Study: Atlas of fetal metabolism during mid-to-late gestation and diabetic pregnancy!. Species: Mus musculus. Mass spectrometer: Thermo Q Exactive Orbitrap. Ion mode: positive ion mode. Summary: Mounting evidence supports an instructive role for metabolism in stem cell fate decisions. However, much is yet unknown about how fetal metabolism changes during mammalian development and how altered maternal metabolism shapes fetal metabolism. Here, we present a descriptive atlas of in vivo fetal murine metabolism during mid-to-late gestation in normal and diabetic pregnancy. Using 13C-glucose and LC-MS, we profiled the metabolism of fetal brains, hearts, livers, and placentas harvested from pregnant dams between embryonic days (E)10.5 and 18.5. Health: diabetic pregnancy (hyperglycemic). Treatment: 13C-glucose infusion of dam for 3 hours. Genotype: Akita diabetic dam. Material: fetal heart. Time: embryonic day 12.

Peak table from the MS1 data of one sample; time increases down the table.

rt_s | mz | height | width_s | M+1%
1030 | 212.059 | 4.9e4 | 41 | -
1030 | 274.943 | 1.4e4 | 185 | -
1030 | 340.028 | 6.9e3 | 267 | -
1030 | 159.101 | 5.5e3 | 140 | -
1030 | 118.072 | 5.5e3 | 133 | -
1030 | 251.054 | 5.1e3 | 137 | -
1030 | 155.070 | 5.0e3 | 51 | -
1030 | 206.139 | 4.6e3 | 34 | -
1030 | 338.893 | 4.4e3 | 34 | -
1033 | 195.982 | 3.6e4 | 181 | -
1033 | 297.959 | 3.1e4 | 209 | -
1033 | 212.179 | 1.7e4 | 17 | -
1033 | 120.024 | 9.7e3 | 208 | -
1033 | 164.136 | 5.1e3 | 34 | -
1036 | 119.040 | 7.7e4 | 211 | -
1036 | 212.051 | 1.6e4 | 41 | -
1036 | 143.070 | 5.9e3 | 205 | -
1036 | 189.148 | 5.2e3 | 68 | -
1040 | 294.055 | 8.6e3 | 185 | -
1040 | 384.904 | 8.0e3 | 151 | -
1040 | 299.257 | 5.3e3 | 41 | -
1040 | 122.970 | 5.2e3 | 38 | -
1040 | 108.081 | 5.1e3 | 126 | -
1040 | 261.945 | 4.7e3 | 37 | -
1040 | 129.066 | 4.2e3 | 38 | -
1043 | 212.086 | 5.3e4 | 54 | -
1043 | 219.982 | 4.4e4 | 212 | -
1043 | 96.958 | 1.4e4 | 310 | -
1043 | 279.092 | 4.6e3 | 27 | -
1047 | 212.130 | 3.9e4 | 31 | -
1047 | 422.863 | 9.2e3 | 158 | -
1047 | 212.066 | 9.1e3 | 41 | -
1047 | 212.120 | 8.5e3 | 34 | -
1047 | 198.961 | 8.5e3 | 154 | -
1047 | 278.927 | 8.5e3 | 123 | -
1047 | 200.950 | 8.2e3 | 109 | -
1047 | 121.973 | 4.4e3 | 41 | -
1050 | 212.063 | 3.8e4 | 54 | -
1050 | 142.005 | 2.8e4 | 200 | -
1050 | 356.005 | 1.3e4 | 270 | -
